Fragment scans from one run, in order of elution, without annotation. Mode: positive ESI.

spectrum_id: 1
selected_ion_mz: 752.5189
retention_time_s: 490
masses: [87.039, 89.056, 121.062, 133.086, 147.076, 177.111, 233.189, 234.197, 277.218, 297.167, 303.158, 735.493, 736.490, 752.524]
heights: [10, 36, 10, 11, 13, 13, 26, 8, 18, 6, 7, 22, 6, 100]

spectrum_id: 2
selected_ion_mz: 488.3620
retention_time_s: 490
masses: [89.056, 121.060, 122.065, 133.084, 147.083, 169.080, 177.121, 209.111, 233.182, 253.138, 277.214, 359.206, 471.329, 488.363]
heights: [35, 28, 11, 18, 15, 11, 19, 17, 15, 12, 34, 53, 89, 100]

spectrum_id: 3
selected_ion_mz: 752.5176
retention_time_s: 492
masses: [87.040, 89.057, 133.066, 133.084, 149.093, 165.090, 191.104, 233.191, 243.122, 277.223, 278.219, 735.489, 736.495, 752.523]
heights: [12, 23, 8, 17, 8, 14, 8, 14, 11, 21, 9, 7, 9, 100]

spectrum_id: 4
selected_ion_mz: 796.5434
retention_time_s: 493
masses: [89.060, 131.070, 147.071, 149.098, 159.124, 160.091, 177.105, 233.197, 277.216, 409.293, 479.243, 689.411, 711.498, 796.550]
heights: [25, 18, 13, 13, 15, 13, 17, 36, 45, 14, 21, 13, 16, 100]

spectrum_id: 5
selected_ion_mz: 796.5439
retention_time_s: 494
masses: [89.057, 121.061, 133.082, 140.084, 147.072, 149.072, 149.096, 150.064, 233.188, 244.125, 277.216, 416.931, 779.520, 796.547]
heights: [17, 12, 14, 11, 11, 10, 14, 14, 33, 13, 47, 10, 19, 100]

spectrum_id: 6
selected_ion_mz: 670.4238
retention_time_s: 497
masses: [127.034, 155.072, 155.180, 200.112, 207.156, 244.135, 272.155, 301.161, 331.172, 375.200, 473.208, 597.325, 667.491, 670.425]
heights: [3, 3, 3, 3, 3, 4, 4, 3, 4, 3, 3, 5, 5, 100]

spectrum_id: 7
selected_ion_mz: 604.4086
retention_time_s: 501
masses: [87.042, 117.022, 133.079, 165.096, 177.108, 182.108, 233.194, 253.149, 259.206, 277.218, 384.062, 491.287, 559.390, 604.410]
heights: [7, 5, 11, 6, 7, 5, 8, 5, 6, 23, 6, 5, 8, 100]

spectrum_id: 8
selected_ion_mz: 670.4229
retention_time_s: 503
masses: [89.058, 136.916, 149.011, 163.006, 171.056, 200.099, 243.118, 272.154, 301.172, 312.870, 435.213, 598.336, 612.338, 670.422]
heights: [4, 4, 4, 3, 6, 3, 7, 3, 3, 4, 3, 4, 4, 100]

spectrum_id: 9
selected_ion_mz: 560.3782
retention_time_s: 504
masses: [97.100, 117.065, 121.056, 149.094, 163.028, 198.918, 229.943, 277.215, 295.266, 395.284, 447.265, 522.812, 552.853, 560.384]
heights: [12, 15, 13, 14, 11, 13, 11, 23, 15, 15, 24, 13, 13, 100]

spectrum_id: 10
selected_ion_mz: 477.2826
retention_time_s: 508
masses: [127.145, 423.454, 431.781, 444.334, 449.286, 450.292, 453.770, 456.261, 456.772, 467.292, 472.329, 473.339, 475.272, 477.280]
heights: [4, 4, 5, 4, 7, 5, 4, 5, 7, 5, 6, 5, 6, 100]

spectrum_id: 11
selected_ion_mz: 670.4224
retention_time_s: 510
masses: [155.061, 239.097, 242.830, 331.175, 347.176, 419.228, 420.215, 435.221, 597.332, 599.428, 664.452, 666.430, 667.469, 670.421]
heights: [2, 3, 2, 3, 2, 3, 2, 2, 3, 2, 4, 2, 8, 100]

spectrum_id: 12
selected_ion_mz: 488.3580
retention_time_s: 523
masses: [89.056, 107.066, 121.064, 133.083, 177.107, 209.117, 233.190, 234.195, 277.220, 359.208, 471.330, 472.335, 486.256, 488.364]
heights: [10, 11, 25, 40, 11, 25, 36, 10, 9, 32, 67, 25, 21, 100]

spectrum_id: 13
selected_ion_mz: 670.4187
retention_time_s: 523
masses: [90.058, 155.106, 183.100, 213.096, 246.111, 259.091, 287.149, 288.158, 325.921, 345.095, 419.240, 597.320, 599.458, 670.423]
heights: [3, 3, 6, 3, 2, 2, 4, 3, 2, 2, 3, 3, 3, 100]

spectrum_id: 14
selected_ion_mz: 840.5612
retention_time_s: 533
masses: [89.054, 131.068, 133.080, 165.091, 189.072, 210.110, 233.184, 247.202, 277.208, 606.245, 611.236, 667.912, 791.373, 840.555]
heights: [31, 16, 13, 14, 16, 18, 37, 14, 14, 14, 22, 18, 18, 100]

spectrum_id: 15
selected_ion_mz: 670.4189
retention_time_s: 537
masses: [133.085, 155.061, 215.104, 216.096, 243.116, 257.134, 331.171, 419.229, 437.250, 569.976, 650.773, 666.449, 667.519, 670.421]
heights: [4, 3, 3, 5, 6, 3, 5, 4, 3, 3, 4, 4, 3, 100]

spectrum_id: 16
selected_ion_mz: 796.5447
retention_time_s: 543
masses: [75.040, 89.055, 133.083, 149.095, 183.094, 191.105, 211.127, 233.189, 272.043, 277.221, 283.004, 779.504, 780.532, 796.548]
heights: [8, 12, 27, 13, 7, 9, 7, 16, 7, 18, 9, 11, 12, 100]

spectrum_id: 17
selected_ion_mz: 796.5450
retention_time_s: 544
masses: [89.055, 121.055, 133.086, 134.088, 176.114, 233.190, 271.150, 277.215, 309.115, 331.185, 479.257, 625.414, 779.517, 796.547]
heights: [21, 13, 16, 15, 12, 40, 12, 62, 12, 11, 16, 13, 18, 100]

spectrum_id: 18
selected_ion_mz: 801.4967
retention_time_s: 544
masses: [89.055, 177.106, 259.211, 265.165, 271.064, 271.145, 551.336, 669.438, 781.533, 797.549, 797.574, 798.563, 798.622, 801.500]
heights: [5, 3, 4, 3, 3, 4, 3, 3, 3, 9, 7, 10, 4, 100]

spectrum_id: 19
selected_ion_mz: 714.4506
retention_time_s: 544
masses: [89.064, 151.046, 171.063, 183.097, 199.092, 215.080, 287.146, 311.249, 375.193, 435.236, 479.244, 641.361, 668.870, 714.452]
heights: [2, 2, 3, 2, 8, 2, 3, 2, 6, 2, 4, 3, 3, 100]

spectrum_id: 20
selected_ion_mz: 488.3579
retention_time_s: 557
masses: [89.058, 121.063, 133.084, 165.089, 177.112, 191.108, 275.235, 277.220, 287.142, 359.207, 456.269, 471.336, 472.327, 488.364]
heights: [41, 32, 51, 47, 23, 27, 22, 41, 21, 99, 26, 100, 35, 82]

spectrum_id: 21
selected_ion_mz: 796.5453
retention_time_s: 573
masses: [87.040, 89.055, 133.084, 147.078, 177.114, 227.221, 233.191, 277.219, 667.395, 729.398, 779.520, 780.459, 780.529, 796.551]
heights: [3, 13, 10, 3, 2, 2, 5, 6, 2, 3, 9, 3, 5, 100]

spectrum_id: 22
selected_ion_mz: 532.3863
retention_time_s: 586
masses: [89.056, 121.062, 133.084, 147.080, 165.097, 169.118, 199.100, 221.146, 233.188, 277.217, 403.238, 515.356, 516.365, 532.388]
heights: [31, 15, 37, 7, 11, 5, 5, 5, 18, 13, 10, 64, 10, 100]

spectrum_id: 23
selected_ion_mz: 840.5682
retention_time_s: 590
masses: [89.056, 107.068, 120.978, 121.098, 131.062, 149.110, 155.063, 209.116, 246.103, 259.208, 278.260, 283.184, 485.280, 840.572]
heights: [52, 15, 18, 16, 15, 15, 14, 14, 14, 15, 15, 16, 15, 100]

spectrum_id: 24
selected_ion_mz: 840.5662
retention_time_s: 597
masses: [89.051, 133.085, 177.112, 183.071, 233.183, 234.190, 277.216, 285.683, 287.152, 375.171, 419.215, 823.541, 824.558, 840.570]
heights: [20, 20, 23, 13, 27, 20, 28, 14, 11, 13, 12, 13, 12, 100]

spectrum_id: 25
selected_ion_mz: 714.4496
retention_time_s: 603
masses: [171.060, 177.114, 199.088, 219.121, 232.094, 287.149, 347.166, 391.196, 463.255, 479.245, 641.349, 694.474, 712.411, 714.450]
heights: [2, 2, 4, 3, 2, 6, 2, 4, 5, 5, 5, 3, 3, 100]

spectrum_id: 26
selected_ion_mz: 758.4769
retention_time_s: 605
masses: [155.063, 199.092, 229.103, 234.199, 331.167, 375.202, 391.195, 435.195, 479.233, 647.164, 686.373, 754.516, 755.535, 758.471]
heights: [4, 4, 5, 3, 5, 4, 5, 3, 4, 3, 3, 4, 5, 100]

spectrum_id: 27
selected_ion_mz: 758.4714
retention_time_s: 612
masses: [89.055, 271.154, 282.983, 287.145, 302.164, 381.846, 419.219, 435.232, 463.233, 507.272, 523.272, 685.375, 754.539, 758.474]
heights: [4, 6, 4, 4, 3, 2, 3, 5, 3, 4, 4, 3, 7, 100]

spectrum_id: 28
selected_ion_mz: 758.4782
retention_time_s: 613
masses: [136.079, 171.072, 229.112, 315.175, 393.150, 419.219, 435.223, 685.400, 686.387, 737.505, 754.524, 755.447, 755.524, 758.475]
heights: [4, 3, 2, 4, 3, 4, 3, 3, 3, 2, 4, 3, 4, 100]

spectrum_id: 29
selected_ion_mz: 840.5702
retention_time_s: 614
masses: [89.057, 133.085, 178.116, 221.077, 221.134, 232.090, 233.182, 275.236, 277.216, 278.212, 347.172, 516.269, 824.527, 840.571]
heights: [14, 19, 10, 9, 7, 7, 11, 7, 11, 7, 7, 7, 7, 100]

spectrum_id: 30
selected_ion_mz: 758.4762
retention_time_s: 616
masses: [201.067, 215.082, 287.144, 435.224, 437.238, 479.243, 523.293, 685.376, 700.385, 754.449, 754.498, 754.545, 755.517, 758.476]
heights: [3, 4, 6, 4, 4, 5, 5, 4, 4, 4, 3, 4, 5, 100]

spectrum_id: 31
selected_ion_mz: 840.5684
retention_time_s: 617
masses: [87.039, 89.055, 91.056, 175.090, 191.105, 233.183, 261.085, 275.251, 277.217, 278.221, 353.208, 823.547, 837.472, 840.571]
heights: [9, 32, 11, 9, 11, 24, 9, 12, 17, 19, 9, 17, 9, 100]

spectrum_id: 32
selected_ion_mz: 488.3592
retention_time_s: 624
masses: [89.056, 121.063, 133.084, 150.056, 165.088, 233.193, 277.216, 359.211, 360.213, 381.196, 471.334, 472.329, 473.342, 488.362]
heights: [11, 26, 34, 11, 10, 25, 48, 21, 9, 9, 64, 21, 10, 100]

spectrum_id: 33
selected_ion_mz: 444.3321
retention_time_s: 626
masses: [85.093, 121.062, 147.082, 149.092, 159.110, 165.089, 177.111, 233.188, 277.214, 284.190, 315.176, 427.307, 428.293, 444.335]
heights: [9, 16, 12, 12, 11, 28, 27, 16, 45, 10, 40, 100, 27, 57]

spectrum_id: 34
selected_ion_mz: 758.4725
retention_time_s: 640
masses: [90.060, 127.031, 183.104, 199.089, 271.152, 299.059, 479.251, 507.276, 523.272, 685.383, 686.381, 737.493, 756.955, 758.475]
heights: [4, 3, 4, 3, 3, 4, 6, 3, 2, 4, 3, 4, 2, 100]

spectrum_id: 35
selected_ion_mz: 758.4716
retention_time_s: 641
masses: [91.046, 133.082, 171.060, 232.094, 243.119, 287.145, 290.126, 435.214, 523.267, 685.367, 713.197, 754.515, 755.532, 758.473]
heights: [3, 2, 5, 3, 4, 4, 3, 3, 2, 5, 2, 7, 5, 100]

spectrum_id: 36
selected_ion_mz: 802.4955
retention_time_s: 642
masses: [142.061, 215.090, 259.829, 331.172, 391.193, 463.262, 551.304, 567.262, 567.288, 713.443, 743.404, 799.537, 800.235, 802.499]
heights: [3, 3, 3, 6, 3, 5, 4, 3, 5, 3, 4, 7, 3, 100]

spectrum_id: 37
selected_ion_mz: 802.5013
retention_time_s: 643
masses: [199.091, 271.161, 331.180, 388.154, 463.248, 479.250, 729.401, 781.514, 782.516, 798.281, 798.541, 799.573, 800.296, 802.499]
heights: [6, 3, 3, 3, 4, 4, 5, 3, 3, 3, 10, 5, 5, 100]

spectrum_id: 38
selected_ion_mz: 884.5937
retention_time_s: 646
masses: [89.057, 133.081, 161.097, 233.146, 233.190, 239.144, 243.118, 258.132, 277.211, 332.183, 480.267, 594.149, 867.562, 884.593]
heights: [19, 18, 21, 10, 11, 11, 13, 11, 11, 11, 18, 11, 12, 100]

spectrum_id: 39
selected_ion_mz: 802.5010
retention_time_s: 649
masses: [133.082, 140.073, 142.058, 199.092, 331.180, 507.283, 567.299, 568.336, 729.411, 758.036, 774.969, 781.526, 798.540, 802.505]
heights: [2, 3, 2, 5, 3, 4, 4, 2, 5, 3, 3, 3, 8, 100]

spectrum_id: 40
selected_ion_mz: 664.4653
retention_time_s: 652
masses: [89.056, 121.062, 133.083, 147.073, 149.092, 177.106, 233.191, 234.195, 277.220, 278.223, 535.319, 647.441, 648.441, 664.468]
heights: [13, 4, 5, 2, 2, 7, 10, 4, 13, 5, 2, 15, 7, 100]

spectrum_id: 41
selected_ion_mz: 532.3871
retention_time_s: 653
masses: [89.056, 133.084, 147.080, 165.094, 177.113, 233.191, 234.193, 277.216, 403.238, 475.802, 493.319, 515.361, 516.364, 532.388]
heights: [4, 6, 2, 2, 3, 5, 2, 8, 6, 3, 4, 31, 11, 100]

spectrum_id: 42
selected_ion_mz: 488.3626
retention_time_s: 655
masses: [89.057, 93.069, 121.064, 133.082, 147.085, 165.092, 177.100, 209.119, 243.123, 277.216, 359.211, 471.334, 472.333, 488.363]
heights: [24, 6, 15, 13, 10, 12, 5, 6, 6, 13, 19, 100, 23, 85]

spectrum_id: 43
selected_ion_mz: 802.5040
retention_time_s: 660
masses: [117.091, 134.065, 232.094, 243.118, 289.128, 315.183, 391.198, 463.263, 567.309, 729.387, 793.648, 799.482, 800.544, 802.502]
heights: [4, 2, 2, 4, 2, 2, 2, 4, 6, 4, 2, 3, 3, 100]

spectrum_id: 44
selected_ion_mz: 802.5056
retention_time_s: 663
masses: [133.083, 171.063, 246.102, 271.154, 287.146, 375.208, 463.242, 551.301, 567.319, 729.385, 798.552, 799.470, 799.558, 802.503]
heights: [3, 3, 3, 3, 4, 3, 3, 3, 4, 3, 12, 4, 5, 100]

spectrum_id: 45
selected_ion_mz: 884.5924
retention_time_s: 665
masses: [87.034, 89.055, 133.081, 177.124, 233.187, 259.201, 277.213, 287.149, 304.151, 331.183, 350.175, 361.289, 375.194, 884.603]
heights: [16, 15, 32, 12, 20, 16, 34, 14, 12, 12, 11, 12, 10, 100]

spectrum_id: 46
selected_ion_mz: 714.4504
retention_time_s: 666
masses: [127.032, 243.121, 259.113, 287.144, 375.198, 435.220, 463.253, 479.247, 641.356, 710.496, 711.505, 714.451]
heights: [2, 1, 1, 2, 4, 1, 2, 2, 2, 6, 4, 100]

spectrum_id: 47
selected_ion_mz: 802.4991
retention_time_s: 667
masses: [171.058, 199.095, 227.120, 246.107, 259.115, 271.152, 287.147, 375.203, 391.194, 507.276, 567.292, 798.551, 799.565, 802.505]
heights: [3, 3, 3, 3, 3, 3, 4, 6, 4, 3, 4, 6, 5, 100]

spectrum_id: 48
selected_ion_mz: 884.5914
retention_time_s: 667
masses: [87.039, 121.067, 133.083, 134.081, 177.111, 233.188, 277.217, 303.232, 325.878, 463.268, 498.349, 576.870, 867.571, 884.593]
heights: [15, 30, 30, 16, 25, 31, 15, 14, 14, 18, 14, 16, 22, 100]

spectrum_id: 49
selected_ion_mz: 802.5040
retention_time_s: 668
masses: [172.075, 199.102, 271.153, 287.153, 331.176, 375.200, 420.238, 435.223, 551.273, 689.391, 729.404, 781.518, 798.544, 802.507]
heights: [3, 5, 3, 4, 4, 3, 3, 3, 3, 3, 6, 3, 6, 100]

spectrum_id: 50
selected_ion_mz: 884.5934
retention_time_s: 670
masses: [89.056, 121.063, 131.070, 133.084, 163.067, 177.115, 211.137, 233.188, 277.220, 279.219, 377.191, 551.271, 882.451, 884.596]
heights: [13, 11, 8, 23, 7, 15, 11, 27, 28, 7, 7, 7, 8, 100]

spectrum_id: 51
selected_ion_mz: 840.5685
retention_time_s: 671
masses: [89.050, 90.975, 165.090, 175.092, 177.114, 233.192, 234.197, 277.214, 315.172, 349.290, 773.426, 823.208, 823.547, 840.575]
heights: [9, 6, 11, 8, 16, 20, 8, 32, 9, 6, 7, 6, 12, 100]

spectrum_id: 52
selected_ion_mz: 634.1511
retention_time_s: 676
masses: [223.066, 225.059, 226.044, 227.041, 287.008, 299.055, 300.066, 301.058, 357.068, 358.066, 372.102, 374.100, 375.104, 634.152]
heights: [30, 37, 29, 26, 20, 20, 21, 24, 38, 27, 23, 26, 35, 100]

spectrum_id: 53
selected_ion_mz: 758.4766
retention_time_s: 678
masses: [214.116, 215.087, 243.123, 259.122, 287.145, 331.171, 347.169, 419.228, 435.218, 463.254, 685.386, 755.470, 755.533, 758.477]
heights: [2, 3, 5, 4, 3, 4, 3, 2, 3, 3, 3, 4, 3, 100]

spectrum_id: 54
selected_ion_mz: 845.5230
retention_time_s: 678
masses: [89.056, 199.095, 243.125, 262.096, 271.146, 303.143, 331.172, 523.272, 595.332, 733.411, 841.569, 842.572, 843.558, 845.524]
heights: [3, 3, 4, 4, 2, 2, 2, 3, 2, 2, 9, 5, 3, 100]

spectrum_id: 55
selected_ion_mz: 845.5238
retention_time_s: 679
masses: [194.127, 216.092, 234.194, 244.041, 277.223, 403.231, 507.278, 595.343, 612.348, 773.430, 841.569, 842.571, 843.571, 845.524]
heights: [2, 2, 3, 2, 2, 2, 2, 2, 2, 2, 7, 6, 3, 100]

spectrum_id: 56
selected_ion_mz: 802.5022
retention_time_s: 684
masses: [170.080, 185.055, 199.092, 199.118, 287.152, 315.169, 551.296, 567.292, 669.410, 729.400, 797.584, 798.556, 799.557, 802.499]
heights: [2, 2, 3, 3, 8, 2, 4, 3, 3, 4, 2, 9, 8, 100]

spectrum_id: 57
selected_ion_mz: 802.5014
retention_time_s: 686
masses: [155.064, 168.090, 185.082, 199.091, 271.149, 375.199, 523.264, 551.326, 567.296, 736.908, 798.557, 799.753, 800.699, 802.501]
heights: [3, 3, 2, 2, 2, 5, 2, 3, 4, 2, 6, 2, 3, 100]

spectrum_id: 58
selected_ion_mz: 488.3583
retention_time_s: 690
masses: [89.055, 121.063, 133.086, 147.079, 165.088, 177.112, 209.113, 233.189, 277.219, 359.208, 360.215, 471.330, 472.338, 488.362]
heights: [13, 15, 23, 12, 16, 15, 11, 18, 20, 24, 11, 84, 20, 100]

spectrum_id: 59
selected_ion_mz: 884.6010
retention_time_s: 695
masses: [87.039, 89.056, 133.082, 147.078, 165.087, 189.168, 191.105, 209.125, 222.158, 233.189, 277.216, 322.249, 375.199, 884.596]
heights: [16, 41, 34, 14, 12, 14, 19, 16, 15, 39, 18, 16, 12, 100]

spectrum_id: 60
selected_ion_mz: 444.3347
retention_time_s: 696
masses: [89.054, 131.068, 133.084, 165.083, 177.110, 209.128, 233.191, 315.177, 316.190, 321.250, 427.304, 428.313, 429.319, 444.336]
heights: [17, 5, 12, 4, 5, 5, 9, 37, 5, 5, 100, 11, 7, 52]

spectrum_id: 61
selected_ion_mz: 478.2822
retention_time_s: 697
masses: [89.057, 113.130, 133.087, 144.077, 177.106, 210.115, 298.181, 411.225, 424.804, 467.289, 475.808, 475.839, 476.303, 478.283]
heights: [15, 9, 13, 10, 10, 10, 9, 43, 9, 44, 10, 10, 24, 100]

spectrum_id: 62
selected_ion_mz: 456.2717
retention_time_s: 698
masses: [95.013, 97.097, 188.098, 234.859, 256.156, 363.175, 375.175, 389.218, 416.297, 435.005, 453.306, 453.792, 454.274, 456.272]
heights: [7, 7, 6, 6, 7, 15, 6, 16, 7, 6, 8, 18, 6, 100]

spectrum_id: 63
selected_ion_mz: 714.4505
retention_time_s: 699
masses: [155.066, 199.094, 215.091, 243.119, 391.199, 641.353, 642.346, 710.498, 714.449]
heights: [2, 5, 2, 3, 2, 6, 3, 2, 100]

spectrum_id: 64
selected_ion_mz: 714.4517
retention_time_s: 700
masses: [127.036, 155.066, 171.060, 199.094, 243.120, 375.200, 391.191, 463.247, 479.251, 641.352, 669.407, 710.500, 712.420, 714.450]
heights: [1, 2, 3, 2, 2, 2, 2, 4, 3, 2, 2, 4, 1, 100]

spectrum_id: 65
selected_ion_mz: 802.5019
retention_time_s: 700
masses: [199.092, 259.117, 260.125, 271.153, 287.149, 303.142, 435.222, 463.252, 567.299, 569.301, 713.437, 729.425, 798.565, 802.499]
heights: [4, 4, 2, 5, 5, 3, 3, 2, 3, 2, 4, 2, 3, 100]

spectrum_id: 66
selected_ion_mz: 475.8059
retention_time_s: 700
masses: [89.059, 121.064, 133.080, 192.111, 230.150, 232.131, 235.036, 326.707, 408.761, 411.229, 455.477, 459.291, 465.320, 467.285]
heights: [38, 62, 58, 39, 40, 75, 51, 44, 97, 100, 40, 75, 58, 38]

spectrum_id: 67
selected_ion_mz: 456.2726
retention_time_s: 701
masses: [149.100, 188.098, 204.105, 232.131, 241.132, 260.168, 265.015, 314.171, 389.205, 407.698, 445.294, 453.790, 454.294, 456.273]
heights: [11, 8, 8, 8, 8, 10, 8, 9, 15, 9, 11, 15, 15, 100]

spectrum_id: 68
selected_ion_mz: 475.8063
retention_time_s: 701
masses: [89.057, 121.065, 166.088, 177.109, 188.055, 265.158, 298.172, 367.708, 399.756, 411.224, 451.237, 465.823, 467.804, 475.803]
heights: [57, 29, 34, 87, 33, 36, 37, 37, 30, 100, 52, 33, 34, 82]

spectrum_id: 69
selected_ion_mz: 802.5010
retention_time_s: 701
masses: [89.056, 199.092, 287.139, 306.129, 375.208, 391.195, 463.250, 479.244, 551.291, 744.916, 781.536, 798.537, 800.254, 802.500]
heights: [7, 3, 3, 3, 3, 3, 3, 3, 4, 3, 3, 5, 3, 100]

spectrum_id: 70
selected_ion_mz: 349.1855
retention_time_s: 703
masses: [162.906, 246.893, 264.895, 278.899, 279.160, 291.080, 302.958, 324.894, 347.158, 347.335, 349.183]
heights: [6, 11, 10, 8, 13, 9, 10, 10, 10, 9, 100]

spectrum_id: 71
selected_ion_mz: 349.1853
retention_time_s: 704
masses: [200.878, 243.905, 275.089, 294.906, 302.820, 305.963, 332.289, 347.167, 349.189]
heights: [11, 8, 11, 18, 10, 11, 8, 8, 100]

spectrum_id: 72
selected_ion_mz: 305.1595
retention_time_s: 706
masses: [128.954, 285.264, 305.157]
heights: [11, 9, 100]

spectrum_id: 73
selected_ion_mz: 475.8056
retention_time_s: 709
masses: [89.055, 111.114, 121.059, 155.068, 165.086, 204.108, 277.219, 411.239, 460.290, 465.338, 467.288, 467.776, 472.758, 475.811]
heights: [36, 34, 43, 33, 80, 38, 34, 64, 40, 39, 100, 53, 45, 47]

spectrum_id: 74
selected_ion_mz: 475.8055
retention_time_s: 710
masses: [89.056, 103.050, 133.085, 144.075, 199.122, 393.201, 411.229, 412.225, 417.758, 464.817, 464.861, 467.289, 473.192, 475.810]
heights: [33, 35, 100, 31, 30, 31, 56, 31, 44, 44, 42, 41, 30, 37]

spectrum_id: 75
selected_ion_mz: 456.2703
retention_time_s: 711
masses: [121.063, 133.085, 145.063, 176.098, 177.113, 199.094, 207.097, 232.123, 243.134, 407.212, 445.286, 445.785, 453.284, 456.270]
heights: [5, 6, 6, 5, 5, 5, 6, 5, 5, 5, 5, 8, 6, 100]

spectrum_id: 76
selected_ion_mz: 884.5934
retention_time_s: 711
masses: [89.052, 147.076, 171.057, 177.111, 191.092, 233.192, 243.120, 303.239, 463.245, 707.519, 714.455, 817.460, 843.996, 884.584]
heights: [25, 10, 9, 20, 8, 12, 12, 10, 13, 8, 11, 13, 9, 100]

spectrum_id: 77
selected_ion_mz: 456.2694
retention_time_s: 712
masses: [133.092, 141.049, 155.088, 183.093, 255.145, 305.165, 389.219, 389.719, 437.483, 445.268, 453.781, 454.241, 454.296, 456.271]
heights: [4, 5, 5, 5, 4, 4, 4, 7, 4, 8, 8, 6, 5, 100]

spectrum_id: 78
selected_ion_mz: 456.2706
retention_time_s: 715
masses: [83.079, 144.077, 233.189, 251.129, 271.147, 276.158, 283.179, 289.010, 375.201, 383.186, 389.240, 389.716, 445.275, 456.271]
heights: [5, 6, 5, 7, 5, 6, 5, 5, 7, 6, 5, 4, 10, 100]

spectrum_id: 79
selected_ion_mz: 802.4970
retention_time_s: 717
masses: [83.083, 155.068, 202.075, 271.171, 287.144, 375.195, 419.226, 463.249, 551.301, 567.294, 669.415, 730.411, 798.548, 802.498]
heights: [2, 3, 2, 2, 2, 3, 2, 8, 3, 3, 2, 3, 3, 100]

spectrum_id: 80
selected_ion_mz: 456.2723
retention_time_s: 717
masses: [99.110, 113.131, 121.062, 133.084, 210.113, 277.210, 304.697, 389.216, 389.713, 407.203, 445.273, 453.797, 454.289, 456.271]
heights: [4, 5, 6, 5, 14, 6, 5, 7, 12, 6, 14, 6, 8, 100]

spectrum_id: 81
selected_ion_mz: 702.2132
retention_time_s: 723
masses: [167.053, 223.064, 225.042, 285.009, 297.082, 299.061, 355.069, 356.073, 359.028, 371.101, 372.101, 429.087, 445.122, 446.119]
heights: [25, 43, 64, 45, 28, 73, 80, 39, 34, 100, 31, 34, 42, 24]

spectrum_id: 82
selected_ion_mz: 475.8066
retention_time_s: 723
masses: [80.945, 89.051, 119.044, 133.084, 177.107, 262.106, 303.227, 407.202, 409.248, 411.234, 467.283, 472.805, 473.465, 474.285]
heights: [32, 48, 32, 66, 34, 35, 49, 62, 91, 100, 42, 35, 37, 53]

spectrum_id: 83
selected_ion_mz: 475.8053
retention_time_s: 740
masses: [89.055, 102.065, 232.129, 233.206, 253.047, 266.071, 277.216, 298.167, 419.229, 451.228, 451.877, 467.299, 473.367, 475.798]
heights: [97, 58, 51, 54, 51, 49, 47, 46, 100, 47, 56, 83, 56, 71]

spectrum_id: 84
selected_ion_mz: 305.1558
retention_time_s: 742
masses: [256.873, 263.229, 280.965, 303.139, 305.158]
heights: [7, 8, 5, 7, 100]

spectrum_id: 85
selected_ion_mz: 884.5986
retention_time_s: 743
masses: [87.038, 89.056, 121.059, 133.083, 147.079, 175.098, 215.090, 233.189, 277.218, 713.438, 757.462, 758.495, 868.580, 884.592]
heights: [9, 8, 13, 20, 10, 10, 9, 27, 25, 36, 8, 10, 8, 100]

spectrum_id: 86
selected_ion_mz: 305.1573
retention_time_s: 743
masses: [113.055, 134.069, 277.148, 305.157]
heights: [9, 7, 8, 100]

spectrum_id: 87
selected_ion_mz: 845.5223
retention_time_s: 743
masses: [155.072, 177.111, 199.095, 233.178, 243.119, 287.145, 315.185, 331.172, 567.298, 595.333, 611.331, 841.567, 842.564, 845.520]
heights: [2, 4, 2, 2, 4, 3, 2, 2, 2, 3, 2, 12, 3, 100]

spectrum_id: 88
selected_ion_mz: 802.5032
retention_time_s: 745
masses: [171.062, 199.089, 215.088, 276.115, 287.147, 347.168, 375.193, 463.268, 480.248, 713.449, 729.395, 781.520, 799.445, 802.500]
heights: [4, 3, 2, 3, 3, 4, 2, 2, 2, 4, 3, 3, 2, 100]

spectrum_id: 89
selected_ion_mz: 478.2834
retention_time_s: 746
masses: [210.120, 233.194, 243.117, 254.145, 282.176, 348.226, 411.724, 428.978, 459.257, 467.297, 467.801, 475.821, 476.311, 478.281]
heights: [5, 8, 7, 5, 5, 8, 8, 6, 6, 11, 14, 5, 14, 100]

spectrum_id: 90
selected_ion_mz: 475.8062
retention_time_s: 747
masses: [87.039, 133.084, 165.089, 188.066, 189.073, 221.137, 248.137, 304.698, 408.753, 411.224, 411.726, 459.279, 467.287, 467.795]
heights: [43, 37, 39, 31, 36, 30, 32, 29, 56, 100, 38, 43, 63, 59]

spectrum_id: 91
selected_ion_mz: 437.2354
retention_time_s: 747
masses: [99.084, 163.034, 215.073, 243.123, 277.043, 372.806, 427.869, 434.046, 434.753, 435.180, 435.226, 435.287, 435.459, 437.237]
heights: [8, 5, 3, 4, 6, 6, 5, 10, 21, 5, 18, 3, 5, 100]

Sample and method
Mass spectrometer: maXis 4G
Run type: blank
Project: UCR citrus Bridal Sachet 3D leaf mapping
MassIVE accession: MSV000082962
